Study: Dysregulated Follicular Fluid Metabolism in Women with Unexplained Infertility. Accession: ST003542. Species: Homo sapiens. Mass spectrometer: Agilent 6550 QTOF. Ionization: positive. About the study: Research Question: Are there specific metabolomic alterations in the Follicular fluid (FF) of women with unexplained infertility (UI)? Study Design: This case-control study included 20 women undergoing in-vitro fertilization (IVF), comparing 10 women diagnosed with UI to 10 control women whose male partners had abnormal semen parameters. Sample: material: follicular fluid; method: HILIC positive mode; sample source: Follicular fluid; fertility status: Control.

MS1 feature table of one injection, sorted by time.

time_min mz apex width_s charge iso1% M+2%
4.64 499.2182 2.4e4 13 1 24 -
4.64 508.3343 1.2e4 22 - - -
4.71 496.3385 1.1e7 22 1 37 6
4.71 534.2923 1.9e6 22 1 25 10
4.71 478.3263 5.0e5 16 1 24 -
4.71 991.6661 4.9e5 13 1 53 14
4.71 494.3207 2.4e5 17 1 24 -
4.71 475.2183 8.6e4 16 1 21 9
4.71 104.1057 7.3e4 22 1 7 -
4.71 508.3714 7.3e4 17 1 26 -
4.71 532.2756 2.5e4 25 1 27 -
4.71 459.2441 2.5e4 13 1 25 -
4.71 989.6466 1.2e4 13 - - -
4.76 518.3183 2.7e5 19 1 22 -
4.76 482.3566 2.5e5 17 1 23 4
4.76 482.3211 1.0e5 13 1 24 -
4.76 506.2612 2.5e4 17 1 24 -
4.76 554.3859 1.6e4 19 1 50 -
4.81 468.3052 2.2e5 17 1 23 4
4.81 246.1681 3.0e4 17 1 17 -
4.86 525.1902 3.7e4 68 1 20 10
4.93 302.1942 9.7e4 38 1 16 -
4.93 663.4475 2.0e4 46 1 52 -
4.99 144.1009 2.3e5 22 1 7 -
4.99 341.2197 3.2e4 32 1 27 -
4.99 412.2572 1.9e4 32 - - -
4.99 415.2079 1.4e4 46 1 37 -
4.99 537.5302 1.4e4 41 1 36 -
4.99 455.2979 1.3e4 61 1 46 -
5.05 512.3318 5.8e4 15 1 24 -
5.05 126.1015 5.4e4 49 1 7 -
5.05 293.2411 4.1e4 48 - - -
5.05 471.0885 4.0e4 35 1 25 16
5.05 332.2402 2.9e4 15 - - -
5.05 197.1378 2.4e4 49 1 12 -
5.05 589.2929 1.8e4 27 1 35 -
5.05 142.0962 1.7e4 49 - - -
5.05 156.1114 1.6e4 49 - - -
5.05 617.3243 1.5e4 27 1 38 -
5.05 213.1325 1.5e4 49 - - -
5.05 252.1612 1.4e4 49 1 29 -
5.05 274.2716 1.3e4 49 - - -
5.05 154.0957 1.2e4 49 - - -
5.05 227.1484 1.2e4 49 - - -
5.05 200.1853 1.2e4 26 - - -
5.11 232.1524 8.2e4 19 1 13 -
5.11 211.1533 2.7e4 49 - - -
5.11 140.1167 2.0e4 49 - - -
5.17 156.0408 2.5e4 20 - - -
5.24 118.0855 5.6e6 23 1 5 -
5.24 229.1531 1.3e5 23 1 12 -
5.24 235.1633 3.8e4 16 - - -
5.24 304.2088 3.6e4 16 - - -
5.24 548.2876 1.9e4 38 1 28 -
5.31 478.2887 2.0e4 13 - - -
5.31 454.2891 1.5e4 16 - - -
5.38 504.2614 9.6e4 35 1 19 -
5.38 297.1451 2.9e4 46 - - -
5.38 212.0932 2.4e4 32 - - -
5.38 283.1297 2.3e4 39 1 17 -
5.38 265.1194 1.8e4 49 - - -
5.38 334.1768 1.4e4 54 - - -
5.38 319.1625 1.2e4 16 - - -
5.38 204.0669 1.2e4 35 - - -
5.44 218.1370 1.0e5 16 - - -
5.44 627.5296 8.9e4 12 - - -
5.44 455.1150 8.2e4 17 - - -
5.44 249.0743 2.9e4 20 - - -
5.44 509.2159 2.8e4 20 1 21 -
5.44 131.1167 2.3e4 20 - - -
5.52 140.0669 4.4e4 32 - - -
5.52 341.2213 3.3e4 61 - - -
5.52 534.3370 2.8e4 34 - - -
5.52 583.3914 1.5e4 25 - - -
5.57 363.2009 6.9e4 34 - - -
5.57 434.2375 3.2e4 38 - - -
5.57 662.3951 2.1e4 29 1 37 -
5.57 569.3749 2.1e4 41 - - -
5.57 705.4364 1.7e4 29 - - -
5.65 226.9494 6.1e4 22 - - -
5.65 158.9623 2.4e4 26 - - -
5.73 430.9102 1.9e4 18 - - -
5.73 362.9233 1.8e4 18 - - -
5.81 212.1830 2.3e4 33 - - -
5.88 449.2846 6.8e4 38 - - -
5.88 326.2614 5.6e4 33 1 17 -
5.88 283.2197 5.5e4 38 1 15 -
5.88 255.2249 4.3e4 33 - - -
5.88 563.3627 3.8e4 29 1 33 -
5.88 634.3991 2.8e4 29 1 39 -
5.88 298.2668 2.7e4 29 - - -
5.88 677.4401 1.8e4 29 1 43 -
5.88 120.0794 1.8e4 16 - - -
5.88 748.4776 1.2e4 29 - - -
5.94 204.1219 1.8e6 19 1 9 1
5.94 347.3214 5.2e4 16 - - -
5.94 427.3026 5.1e4 25 - - -
5.94 276.2847 5.1e4 16 - - -
5.94 369.3032 4.6e4 21 1 23 -
5.94 304.2798 4.3e4 16 - - -
5.94 440.3395 4.2e4 21 - - -
5.94 498.3392 4.1e4 41 1 32 -
5.94 243.2270 4.0e4 24 - - -
5.94 354.2564 3.6e4 38 1 18 15
5.94 233.2428 3.3e4 16 - - -
5.94 541.3802 3.1e4 21 - - -
5.94 314.2634 2.8e4 49 - - -
5.94 483.3811 2.4e4 17 - - -
5.94 357.3050 2.2e4 21 - - -
5.94 511.3746 2.1e4 29 - - -
5.94 286.2688 2.1e4 16 - - -
5.94 492.3251 2.1e4 29 - - -
5.94 412.3452 2.0e4 21 - - -
5.94 606.4008 2.0e4 29 1 36 -
5.94 145.0481 1.9e4 15 - - -
5.94 554.4149 1.6e4 17 - - -
5.94 526.4231 1.6e4 17 1 31 -
5.94 480.3283 1.5e4 37 - - -
5.94 437.2875 1.4e4 46 - - -
5.94 455.3860 1.4e4 17 - - -
5.94 454.3548 1.2e4 29 - - -
6.00 418.3577 3.2e4 16 - - -
6.00 190.2010 3.1e4 24 - - -
6.00 164.9284 3.0e4 47 - - -
6.00 375.3157 2.3e4 19 - - -
6.00 261.2376 2.2e4 19 - - -
6.07 249.0744 5.6e4 25 1 11 -
6.13 235.0593 3.6e5 25 1 9 3
6.13 188.0692 1.1e5 15 - - -
6.13 247.1063 8.8e4 11 - - -
6.13 126.1015 4.6e4 80 - - -
6.13 585.2653 2.8e4 11 - - -
6.13 140.1167 1.6e4 84 - - -
6.13 262.0695 1.6e4 25 - - -
6.13 388.1455 1.2e4 31 - - -
6.19 118.0850 4.8e4 38 - - -
6.19 333.1075 2.3e4 28 - - -
6.19 423.1069 2.1e4 14 - - -
6.19 142.0962 1.9e4 80 - - -
6.25 465.1916 3.1e5 20 1 17 3
6.25 460.2359 1.0e5 23 1 19 34
6.25 245.0613 2.3e4 20 - - -
6.25 412.2580 1.6e4 39 - - -
6.25 382.8625 1.2e4 62 - - -
6.30 279.1350 9.4e4 76 - - -
6.30 334.1770 2.8e4 80 1 22 -
6.30 248.1470 1.9e4 20 - - -
6.30 487.1724 1.5e4 21 - - -
6.36 283.1303 2.5e5 19 1 13 4
6.36 212.0935 2.4e5 23 1 10 4
6.36 297.1456 2.2e5 27 1 16 4
6.36 336.1564 2.2e5 19 1 16 -
6.36 350.1721 2.0e5 19 1 18 -
6.36 185.1383 1.4e5 23 1 9 -
6.36 354.1670 1.3e5 23 1 17 5
6.36 320.1615 1.2e5 19 1 18 -
6.36 352.1877 1.2e5 19 1 18 -
6.36 423.2247 9.7e4 19 1 21 -
6.36 397.2090 9.5e4 16 1 20 6
6.36 265.1196 9.1e4 30 - - -
6.36 326.1724 8.1e4 19 1 17 -
6.36 421.2087 7.7e4 16 1 24 -
6.36 368.1822 7.5e4 23 1 20 -
6.36 199.1535 7.5e4 27 1 12 -
6.36 407.1933 6.7e4 20 1 21 -
6.36 169.1432 6.5e4 16 - - -
6.36 242.1956 6.1e4 16 1 13 -
6.36 391.1981 6.0e4 19 1 22 -
6.36 405.2134 5.8e4 19 1 24 -
6.36 468.2464 5.6e4 16 1 24 -
6.36 379.1982 5.5e4 19 - - -
6.36 409.2086 5.4e4 19 1 22 -
6.36 452.2507 5.4e4 16 1 27 -
6.36 393.2135 5.0e4 19 1 23 -
6.36 256.1748 4.7e4 16 1 13 -
6.36 228.1799 4.7e4 16 - - -
6.36 466.2658 4.6e4 16 1 27 -
6.36 281.1502 4.4e4 19 1 16 -
6.36 448.2554 4.3e4 16 1 30 -
6.36 114.1017 4.3e4 31 - - -
6.36 171.1588 4.2e4 16 - - -
6.36 411.2245 4.2e4 16 1 23 -
6.36 476.2503 4.0e4 13 1 27 -
6.36 128.1168 4.0e4 31 - - -
6.36 407.2275 3.7e4 13 1 23 -
6.36 240.1797 3.7e4 20 - - -
6.36 283.2215 3.5e4 16 - - -
6.36 482.2604 3.4e4 16 - - -
6.36 364.1886 3.4e4 34 1 28 -
6.36 439.2189 3.3e4 16 - - -
6.36 464.2507 3.2e4 16 - - -
6.36 270.1903 3.2e4 20 1 17 -
6.36 188.1741 3.2e4 9 - - -
6.36 313.2319 3.1e4 16 1 19 -
6.36 240.1244 3.0e4 38 - - -
6.36 450.2359 3.0e4 16 - - -
6.36 340.1880 3.0e4 19 1 21 -
6.36 113.1064 2.9e4 42 - - -
6.36 478.2296 2.8e4 13 1 29 -
6.36 299.2165 2.8e4 13 - - -
6.36 492.2469 2.8e4 16 - - -
6.36 157.1434 2.8e4 35 - - -
6.36 377.2192 2.7e4 16 1 24 -
6.36 354.2582 2.5e4 13 - - -
6.36 189.1701 2.5e4 13 - - -
6.36 266.1045 2.5e4 23 - - -
6.36 246.1905 2.4e4 13 - - -
6.36 519.2917 2.3e4 16 1 34 -
6.36 462.2675 2.3e4 16 1 32 -
6.36 435.2276 2.2e4 19 - - -
6.36 437.2415 2.2e4 27 - - -
6.36 366.2032 2.1e4 27 - - -
6.36 535.2875 2.0e4 16 - - -
6.36 175.1535 2.0e4 16 - - -
6.36 547.2878 1.9e4 13 1 41 -
6.36 478.2645 1.9e4 16 - - -
6.36 176.0721 1.9e4 26 - - -
6.36 254.1952 1.9e4 20 - - -
6.36 419.1923 1.7e4 27 - - -
6.36 260.2057 1.6e4 16 - - -
6.36 521.2728 1.6e4 16 - - -
6.36 424.2549 1.6e4 31 - - -
6.36 368.2734 1.6e4 13 - - -
6.36 433.2083 1.6e4 34 - - -
6.36 384.2673 1.6e4 16 - - -
6.36 317.2268 1.6e4 16 - - -
6.36 256.2107 1.5e4 16 - - -
6.36 311.1613 1.5e4 38 - - -
6.36 305.1124 1.5e4 16 - - -
6.36 480.2778 1.5e4 16 - - -
6.36 331.2420 1.4e4 16 - - -
6.36 366.1674 1.4e4 34 - - -
6.36 592.3104 1.4e4 16 - - -
6.36 327.2105 1.4e4 13 - - -
6.36 533.2715 1.4e4 16 - - -
6.36 213.1693 1.4e4 38 - - -
6.36 508.2811 1.4e4 23 - - -
6.36 551.3166 1.4e4 16 - - -
6.36 533.3045 1.4e4 19 - - -
6.36 325.2313 1.3e4 20 - - -
6.36 381.2133 1.3e4 30 - - -
6.36 490.2664 1.3e4 19 - - -
6.36 636.3382 1.2e4 30 - - -
6.36 549.3003 1.2e4 23 - - -
6.36 327.2479 1.2e4 16 - - -
6.40 116.0696 1.8e5 23 1 5 -
6.40 322.1771 9.5e4 16 1 19 -
6.40 440.2501 5.0e4 27 1 25 8
6.40 338.1711 4.9e4 16 - - -
6.40 494.2619 4.9e4 19 - - -
6.40 395.2291 4.8e4 19 1 26 -
6.40 425.2052 4.4e4 19 1 25 -
6.40 363.2031 4.3e4 16 - - -
6.40 537.3025 3.8e4 16 1 31 -
6.40 324.1924 3.8e4 23 1 25 -
6.40 523.2879 3.7e4 19 1 32 -
6.40 422.2396 3.5e4 16 - - -
6.40 539.2840 3.4e4 19 1 29 -
6.40 480.2451 3.3e4 16 1 26 -
6.40 511.2874 3.3e4 23 1 27 -
6.40 436.2541 3.1e4 16 - - -
6.40 525.3017 3.0e4 20 1 28 -
6.40 434.2398 2.7e4 19 - - -
6.40 507.2909 2.4e4 19 - - -
6.40 509.3059 2.4e4 20 1 33 -
6.40 493.2769 2.3e4 19 - - -
6.40 365.2172 2.2e4 16 - - -
6.40 553.2977 2.1e4 16 - - -
6.40 565.2995 2.1e4 19 - - -
6.40 594.3246 2.1e4 16 1 32 -
6.40 608.3393 2.0e4 19 1 43 -
6.40 495.2850 1.9e4 27 - - -
6.40 582.3254 1.8e4 20 - - -
6.40 255.1361 1.8e4 30 - - -
6.40 580.3420 1.7e4 23 1 34 -
6.40 298.1777 1.6e4 72 - - -
6.40 491.2957 1.6e4 16 - - -
6.40 286.1295 1.6e4 16 - - -
6.40 566.3252 1.6e4 23 - - -
6.40 551.2818 1.6e4 19 - - -
6.40 410.2410 1.5e4 23 - - -
6.40 351.2019 1.5e4 23 - - -
6.40 596.3385 1.5e4 20 1 34 -
6.40 505.2763 1.5e4 19 - - -
6.40 450.2687 1.4e4 16 - - -
6.40 578.3281 1.4e4 19 - - -
6.40 339.2016 1.3e4 16 - - -
6.40 477.2803 1.3e4 23 - - -
6.40 521.3052 1.2e4 16 - - -
6.40 624.3356 1.2e4 16 - - -
6.40 590.3281 1.2e4 16 - - -
6.46 308.1617 9.0e4 20 - - -
6.46 369.2138 5.4e4 31 1 22 -
6.46 383.2296 5.0e4 20 1 22 -
6.46 454.2657 4.7e4 20 1 24 -
6.46 610.3210 1.7e4 19 - - -
6.46 510.2562 1.3e4 23 - - -
6.46 782.5619 1.2e4 84 - - -
6.52 143.0800 6.8e4 21 1 7 -
6.52 758.5632 3.8e4 58 - - -
6.57 203.1481 9.5e4 19 - - -
6.64 160.1316 8.5e4 15 - - -
6.71 162.1122 1.0e7 16 1 8 1
6.71 102.0901 4.4e4 16 - - -
6.71 103.0379 2.5e4 16 - - -
6.77 146.1162 3.5e5 16 1 7 -
6.77 229.1530 1.8e5 16 1 12 -
6.83 132.0759 2.4e6 11 1 4 -
6.83 114.0648 2.6e4 11 - - -
6.83 144.1010 2.0e4 27 - - -
6.90 189.1581 2.4e4 34 - - -
6.96 146.0908 3.0e4 20 - - -
6.96 275.1028 2.3e4 51 - - -
6.96 204.0669 1.9e4 45 - - -
6.96 189.1320 1.4e4 30 - - -
7.02 129.0649 8.9e5 15 - - -
7.02 175.1178 2.8e5 22 1 7 -
7.02 609.2756 2.6e4 26 1 35 -
7.02 455.1148 1.8e4 48 - - -
7.02 415.2080 1.5e4 55 - - -
7.02 154.0959 1.5e4 80 - - -
7.02 158.1165 1.2e4 15 - - -
7.10 280.1364 2.2e4 30 - - -
7.10 159.0455 1.9e4 52 - - -
7.10 262.1259 1.8e4 15 - - -
7.10 380.1876 1.7e4 76 - - -
7.10 156.1114 1.5e4 80 - - -
7.10 263.1037 1.5e4 51 - - -
7.10 295.1301 1.2e4 68 - - -
7.16 252.1436 4.3e4 18 - - -
7.16 111.0439 1.4e4 68 - - -
7.20 258.1086 7.9e5 14 1 8 1
7.20 130.0488 7.6e5 11 - - -
7.20 147.0751 1.9e5 14 - - -
7.20 104.1058 9.2e4 14 - - -
7.20 170.0909 7.8e4 14 - - -
7.27 385.1731 3.6e5 15 1 14 5
7.32 239.1061 1.2e7 19 1 13 6
7.32 477.2020 4.6e6 19 1 19 10
7.32 975.3788 4.6e5 12 1 36 -
7.32 715.2991 3.8e5 12 1 27 -
7.32 221.0937 6.8e4 19 - - -
7.32 131.1167 2.8e4 19 - - -
7.32 237.0882 1.4e4 15 - - -
7.32 195.0780 1.3e4 15 - - -
7.40 499.1839 6.0e5 19 1 19 9
7.40 737.2813 4.9e5 15 1 29 17
7.40 515.1561 1.7e4 15 - - -
7.48 261.0866 9.5e5 22 1 8 4
7.48 450.1901 1.0e5 15 1 17 9
7.48 277.0594 6.5e4 22 1 11 11
7.48 385.2076 5.2e4 15 1 19 -
7.48 413.2145 4.8e4 22 - - -
7.48 521.2260 2.4e4 22 - - -
7.48 371.1938 1.2e4 18 - - -
7.52 604.2055 7.3e4 14 1 25 -
7.52 176.1018 6.1e4 13 - - -
7.52 283.0675 3.8e4 18 1 9 -
7.52 473.1556 2.9e4 14 - - -
7.52 521.1641 1.8e4 15 - - -
7.57 159.0750 1.5e5 13 - - -
7.57 175.1174 1.0e5 37 - - -
7.57 170.0909 4.9e4 48 - - -
7.57 351.2028 2.5e4 17 - - -
7.57 397.2084 2.3e4 605 - - -
7.57 409.2083 2.0e4 609 1 29 -
7.57 113.0698 1.9e4 13 - - -
7.64 349.0826 1.3e5 18 1 17 5
7.64 366.1090 9.8e4 18 1 18 5
7.64 113.9994 3.2e4 18 - - -
7.64 388.0902 2.5e4 20 1 19 -
7.64 124.0855 1.9e4 75 - - -
7.64 208.0410 1.5e4 18 - - -
7.64 321.0874 1.4e4 20 - - -
7.70 141.0644 2.1e4 15 - - -
7.76 266.1198 5.4e4 19 1 12 -
7.76 248.1106 3.7e4 15 - - -
7.76 609.2753 2.4e4 198 1 38 -
7.76 234.0949 1.9e4 26 - - -
7.82 229.1161 3.5e4 32 1 13 -
7.89 333.1062 1.9e4 422 1 21 -
7.89 280.1362 1.3e4 656 - - -
7.94 309.1285 6.9e4 23 1 13 -
7.94 291.1184 2.1e4 26 1 13 -
7.94 273.1059 1.5e4 26 - - -
8.01 156.0755 1.4e5 63 1 7 -
8.01 110.0700 9.4e4 63 1 6 -
8.26 218.1121 4.8e5 14 1 8 3
8.26 130.0484 6.5e4 22 - - -
8.26 147.0750 5.5e4 14 - - -
8.26 262.0701 2.8e4 116 - - -
8.38 252.1578 1.6e4 226 - - -
8.45 249.0745 1.0e5 598 - - -
8.52 269.1221 2.8e4 12 - - -
9.14 250.9854 4.3e4 82 - - -
9.21 758.5631 3.9e4 156 1 41 -
9.21 218.0823 1.9e4 580 - - -
9.21 703.5683 1.8e4 175 - - -
9.21 787.6608 1.5e4 138 1 45 14
9.21 338.3387 1.4e4 161 - - -
